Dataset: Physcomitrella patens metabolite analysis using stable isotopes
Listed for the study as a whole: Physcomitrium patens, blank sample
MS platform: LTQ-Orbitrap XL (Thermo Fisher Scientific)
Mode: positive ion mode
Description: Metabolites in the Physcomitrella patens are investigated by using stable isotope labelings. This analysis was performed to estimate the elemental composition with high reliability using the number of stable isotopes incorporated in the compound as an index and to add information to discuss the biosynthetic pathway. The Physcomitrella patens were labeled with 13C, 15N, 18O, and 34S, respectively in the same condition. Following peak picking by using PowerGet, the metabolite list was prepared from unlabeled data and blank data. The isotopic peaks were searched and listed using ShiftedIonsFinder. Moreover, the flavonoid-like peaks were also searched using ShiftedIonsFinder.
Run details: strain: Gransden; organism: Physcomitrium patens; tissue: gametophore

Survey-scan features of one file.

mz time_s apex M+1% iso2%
518.324 2238 3.3e4 29 -
182.985 2240 1.1e5 6 -
619.425 2248 5.5e4 38 106
623.433 2248 3.1e4 36 33
617.420 2248 3.1e4 34 -
508.189 2258 2.6e4 - -
518.325 2263 3.0e4 27 -
299.252 2268 2.5e4 - -
385.285 2268 2.5e4 26 -
475.297 2276 3.0e4 33 -
404.207 2278 7.2e4 27 -
418.223 2278 2.5e4 - -
449.385 2283 1.3e5 29 -
270.254 2283 3.5e4 - -
494.324 2283 2.0e4 - -
406.138 2292 2.0e4 - -
172.170 2305 2.0e4 - -
696.417 2313 6.0e4 35 19
679.390 2313 5.1e4 38 21
661.380 2313 2.1e4 42 -
357.217 2318 6.8e4 18 -
387.180 2325 8.0e4 23 -
404.207 2325 6.6e4 22 -
256.300 2325 4.7e4 23 -
418.223 2325 2.1e4 - -
304.300 2343 2.2e4 - -
617.409 2351 2.0e4 51 96
380.228 2353 5.4e4 16 -
408.259 2353 4.2e4 21 -
1133.679 2361 3.6e4 189 -
696.417 2361 2.1e4 - -
720.417 2361 2.0e4 31 -
330.337 2364 9.4e4 21 -
502.293 2364 6.8e4 24 -
327.008 2364 3.7e4 - -
329.005 2364 3.3e4 - -
471.296 2366 5.7e4 33 28
506.333 2366 5.6e4 25 -
432.238 2374 3.8e4 28 -
346.332 2374 2.2e4 - -
267.123 2374 2.0e4 - -
544.340 2382 1.5e5 28 7
257.190 2382 2.2e4 18 -
182.985 2387 9.6e4 - -
275.201 2387 4.3e4 17 -
277.205 2387 2.3e4 19 -
601.414 2389 4.5e4 43 71
327.283 2389 4.1e4 - -
1160.637 2389 3.7e4 143 -
1160.888 2392 4.6e4 99 -
454.368 2394 1.2e5 27 -
1160.386 2394 2.0e4 - -
502.293 2397 9.0e4 28 -
655.390 2404 4.9e4 33 21
672.417 2407 5.1e4 29 15
307.248 2409 2.1e4 - -
520.340 2414 6.5e4 23 -
322.222 2414 3.8e4 - -
350.254 2414 2.2e4 - -
288.253 2422 5.7e4 17 -
279.126 2427 8.5e4 - -
391.109 2427 3.9e4 - -
215.158 2430 1.3e5 12 4
432.238 2430 5.8e4 26 -
387.180 2432 3.7e4 22 -
480.157 2435 1.2e5 - -
482.154 2435 2.4e4 - -
468.384 2437 1.1e5 32 -
343.266 2445 4.7e4 23 -
790.523 2447 4.1e4 - -
256.227 2447 2.9e4 18 -
460.233 2447 2.8e4 - -
432.238 2455 2.6e4 20 -
791.519 2460 3.3e4 - -
1156.638 2462 3.3e4 128 -
672.417 2462 2.0e4 31 -
289.253 2465 3.6e4 19 -
291.257 2465 2.5e4 23 -
195.088 2477 1.7e5 - -
496.340 2477 2.8e4 - -
372.347 2487 3.7e4 - -
794.454 2487 2.6e4 41 28
386.327 2487 2.4e4 25 -
195.088 2492 1.5e5 - -
431.385 2492 4.8e4 - -
278.248 2492 3.0e4 25 -
244.191 2494 1.5e5 14 -
228.196 2502 1.1e5 - -
173.132 2502 2.7e4 - -
356.352 2502 2.2e4 - -
167.055 2504 2.3e4 - -
332.331 2507 2.8e4 - -
804.539 2507 2.7e4 - -
284.331 2509 1.1e5 19 -
808.552 2509 4.8e4 70 -
807.549 2509 4.8e4 - -
380.264 2512 2.2e4 - -
806.546 2517 4.8e4 - -
805.542 2517 4.1e4 - -
810.559 2519 2.5e4 66 -
